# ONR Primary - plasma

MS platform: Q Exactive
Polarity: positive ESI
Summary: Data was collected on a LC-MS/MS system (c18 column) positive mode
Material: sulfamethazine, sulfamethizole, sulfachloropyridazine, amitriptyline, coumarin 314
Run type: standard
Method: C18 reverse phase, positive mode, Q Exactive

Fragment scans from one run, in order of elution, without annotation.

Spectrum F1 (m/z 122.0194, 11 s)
msms = [(122.019, 100), (116.966, 25), (99.003, 7), (97.049, 2), (97.008, 25), (90.948, 6), (80.945, 4), (78.997, 3), (72.937, 19), (71.930, 2), (62.929, 4)]

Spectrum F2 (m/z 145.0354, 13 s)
msms = [(133.965, 17), (128.019, 4), (122.019, 100), (121.966, 6), (118.967, 5), (118.035, 3), (117.970, 7), (115.954, 10), (97.008, 8), (93.946, 2), (84.960, 5), (75.936, 7), (59.941, 13)]

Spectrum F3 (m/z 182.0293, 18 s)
msms = [(179.999, 5), (176.981, 10), (171.142, 5), (167.952, 4), (159.013, 100), (155.975, 5), (130.982, 17), (116.967, 19), (103.069, 5), (98.125, 4), (93.022, 4), (52.023, 3)]

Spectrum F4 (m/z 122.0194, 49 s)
msms = [(122.019, 100), (116.966, 17), (113.964, 1), (99.003, 5), (98.955, 1), (97.008, 21), (90.948, 7), (80.945, 6), (78.997, 2), (72.937, 15), (62.930, 2)]

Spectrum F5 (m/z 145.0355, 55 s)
msms = [(139.094, 3), (122.019, 100), (121.966, 22), (104.008, 3), (102.970, 4), (97.008, 7), (84.960, 29), (56.965, 3)]

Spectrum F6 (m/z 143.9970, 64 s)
msms = [(134.013, 3), (122.019, 37), (121.966, 10), (120.981, 4), (120.023, 3), (116.002, 3), (102.970, 26), (98.096, 3), (97.992, 3), (97.008, 2), (84.960, 100), (56.965, 3)]

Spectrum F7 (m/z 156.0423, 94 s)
msms = [(156.042, 100), (132.906, 3), (130.063, 12), (74.097, 12), (72.972, 2), (72.937, 3)]

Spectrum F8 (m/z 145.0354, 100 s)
msms = [(135.008, 4), (122.019, 100), (121.967, 20), (103.955, 2), (97.008, 4), (89.015, 2), (84.960, 17), (63.954, 2), (63.096, 2)]

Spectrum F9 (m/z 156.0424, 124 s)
msms = [(156.042, 100), (131.975, 4), (130.063, 10), (113.963, 6), (74.097, 16), (72.937, 6)]

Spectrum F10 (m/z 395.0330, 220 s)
msms = [(385.049, 100), (370.026, 11), (367.039, 84), (354.824, 8), (285.848, 7), (143.127, 7), (66.896, 5)]

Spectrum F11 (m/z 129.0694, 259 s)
msms = [(129.070, 100), (103.054, 2), (97.008, 2), (88.969, 2), (88.953, 2), (86.006, 1), (85.008, 1), (62.927, 1), (55.935, 9)]

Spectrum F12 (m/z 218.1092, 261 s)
msms = [(218.109, 100), (203.086, 22), (121.144, 1), (82.945, 1)]

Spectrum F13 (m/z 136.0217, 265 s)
msms = [(136.022, 100), (95.060, 3), (76.928, 17)]

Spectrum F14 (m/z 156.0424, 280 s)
msms = [(156.042, 100), (134.013, 4), (132.975, 3), (131.974, 10), (130.063, 9), (116.003, 4), (115.964, 3), (114.966, 3), (113.964, 20), (90.948, 3), (74.931, 3), (74.097, 15), (72.937, 13)]

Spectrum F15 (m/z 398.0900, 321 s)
msms = [(398.092, 100), (388.070, 2), (378.083, 1), (370.062, 11), (360.076, 7), (346.097, 7), (342.067, 2), (334.097, 20), (328.086, 6), (317.089, 6), (316.086, 73), (310.076, 2), (298.074, 15), (294.101, 3), (292.086, 2), (276.091, 18), (258.080, 8)]

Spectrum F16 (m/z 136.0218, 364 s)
msms = [(136.022, 100), (121.100, 4), (121.028, 3), (109.076, 6), (76.928, 6)]

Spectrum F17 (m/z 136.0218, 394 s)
msms = [(136.022, 100), (109.076, 14), (95.061, 5), (76.928, 4)]

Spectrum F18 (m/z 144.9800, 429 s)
msms = [(144.982, 3), (121.966, 100), (103.956, 14), (62.930, 18)]

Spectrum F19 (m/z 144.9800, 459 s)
msms = [(144.982, 3), (121.966, 100), (103.956, 13), (62.929, 18)]

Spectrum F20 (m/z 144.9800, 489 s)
msms = [(144.982, 3), (121.966, 100), (103.956, 15), (62.929, 18)]

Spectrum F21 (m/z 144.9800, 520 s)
msms = [(144.982, 3), (121.966, 100), (103.956, 15), (62.929, 18)]

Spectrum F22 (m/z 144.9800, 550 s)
msms = [(144.982, 3), (121.966, 100), (103.956, 16), (62.930, 19)]

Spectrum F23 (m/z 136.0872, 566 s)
msms = [(136.087, 100), (109.076, 32), (99.898, 5)]

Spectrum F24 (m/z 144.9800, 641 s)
msms = [(144.982, 3), (121.966, 100), (120.965, 2), (103.956, 14), (62.930, 17)]

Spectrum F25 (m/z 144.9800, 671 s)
msms = [(144.982, 4), (121.966, 100), (103.956, 13), (62.930, 20)]

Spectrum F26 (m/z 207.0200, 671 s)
msms = [(184.002, 10), (167.116, 3), (165.992, 3), (133.975, 31), (116.972, 3), (115.964, 100)]

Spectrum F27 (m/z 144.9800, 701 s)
msms = [(144.983, 4), (121.966, 100), (103.956, 14), (62.930, 19)]

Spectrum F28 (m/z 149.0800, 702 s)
msms = [(149.082, 100), (141.066, 4), (108.056, 5), (87.934, 4), (68.050, 4)]

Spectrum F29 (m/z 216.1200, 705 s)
msms = [(174.104, 77), (151.940, 80), (135.056, 49), (134.072, 100), (77.885, 45)]

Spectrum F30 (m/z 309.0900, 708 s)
msms = [(309.089, 12), (269.066, 4), (268.062, 100), (251.035, 3), (229.015, 10), (228.020, 10), (227.036, 13), (210.009, 4), (204.020, 3), (186.993, 3), (138.993, 3), (121.966, 4)]

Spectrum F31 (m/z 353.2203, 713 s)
msms = [(231.144, 6), (230.140, 100), (148.087, 18), (124.087, 20), (83.061, 4)]
